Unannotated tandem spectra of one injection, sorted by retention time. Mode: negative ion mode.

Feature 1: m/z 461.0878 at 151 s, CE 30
61.9870;100
220.0611;4

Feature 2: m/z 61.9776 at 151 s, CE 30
61.9870;100

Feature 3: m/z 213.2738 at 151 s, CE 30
61.9870;70
64.9690;28
70.1019;8
103.9189;100
149.1157;15
149.9124;56
160.0546;8
195.9062;15

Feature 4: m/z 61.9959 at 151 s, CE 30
61.9870;100

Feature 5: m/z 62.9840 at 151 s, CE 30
62.9841;100
62.9910;31

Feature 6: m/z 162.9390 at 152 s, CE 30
61.9870;100
116.9198;13

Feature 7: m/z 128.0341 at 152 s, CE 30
57.3715;2
61.0206;2
65.2741;2
69.1626;4
100.9621;2
128.0342;100

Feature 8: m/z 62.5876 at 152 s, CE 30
61.9869;100
62.9839;3
62.9910;1

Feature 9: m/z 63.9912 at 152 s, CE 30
63.9913;100

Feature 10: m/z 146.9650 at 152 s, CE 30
61.9870;100

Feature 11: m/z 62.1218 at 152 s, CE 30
61.9870;100

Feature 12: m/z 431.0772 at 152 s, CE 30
61.9870;100
190.0504;7

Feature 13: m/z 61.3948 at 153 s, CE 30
61.3953;50
61.5887;6
61.8535;100

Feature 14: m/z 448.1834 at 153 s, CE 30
61.9870;100

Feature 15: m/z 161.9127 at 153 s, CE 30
61.9870;9
115.9196;100
161.9128;32

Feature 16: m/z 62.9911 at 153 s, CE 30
62.9841;100
62.9909;30

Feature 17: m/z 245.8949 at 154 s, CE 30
61.9870;100
63.9913;1
153.9081;2
199.9013;43
245.8948;42

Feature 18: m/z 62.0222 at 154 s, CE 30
61.9870;100

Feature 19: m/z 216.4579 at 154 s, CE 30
60.9775;22
124.8902;100
137.0240;51
170.8835;26
175.1140;26
188.8944;58
189.8708;24

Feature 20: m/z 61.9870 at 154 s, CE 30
61.9870;100

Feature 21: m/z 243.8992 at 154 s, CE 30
61.9870;100
103.9193;2
151.9126;2
197.9059;45
215.9202;2
243.8994;46

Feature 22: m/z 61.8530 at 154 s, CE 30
61.9870;100

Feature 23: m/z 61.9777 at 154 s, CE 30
61.9870;100

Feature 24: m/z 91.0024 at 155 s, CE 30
55.0236;100
60.1126;89
75.5234;85
78.9140;100

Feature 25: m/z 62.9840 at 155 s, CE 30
62.9841;100
62.9910;30

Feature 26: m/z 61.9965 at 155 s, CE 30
61.9870;100

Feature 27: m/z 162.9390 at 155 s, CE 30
61.9870;100
116.9197;13

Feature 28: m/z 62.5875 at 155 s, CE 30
61.9869;100
62.9839;3
62.9910;1

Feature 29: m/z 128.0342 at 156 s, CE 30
60.3702;2
61.5096;2
74.1131;2
80.6363;2
82.0942;2
128.0343;100

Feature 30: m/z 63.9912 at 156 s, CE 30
63.9913;100

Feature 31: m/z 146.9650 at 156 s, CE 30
61.9870;100

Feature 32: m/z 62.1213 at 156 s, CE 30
61.9870;100

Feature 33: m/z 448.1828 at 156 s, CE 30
61.9870;100

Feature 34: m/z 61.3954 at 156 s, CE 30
61.3932;32
61.3973;29
61.5783;21
61.8529;100

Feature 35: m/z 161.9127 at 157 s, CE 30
61.9870;9
115.9195;100
161.9127;31

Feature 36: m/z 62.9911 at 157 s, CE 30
62.9841;100
62.9909;30

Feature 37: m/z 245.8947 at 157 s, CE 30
61.9870;100
63.9913;2
153.9077;2
199.9013;40
245.8947;39

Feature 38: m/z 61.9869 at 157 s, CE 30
61.9870;100

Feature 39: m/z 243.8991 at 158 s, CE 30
61.9870;100
103.9191;1
151.9132;2
197.9060;45
215.9204;2
243.8994;44

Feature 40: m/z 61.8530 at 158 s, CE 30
61.9870;100

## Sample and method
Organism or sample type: Arabidopsis thaliana
MS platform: Thermo Q Exactive HF hybrid Orbitrap
Method: HILIC amide, negative mode
Material: plant tissue
Study: Arabidopsis Nit1 knockout metabolomics
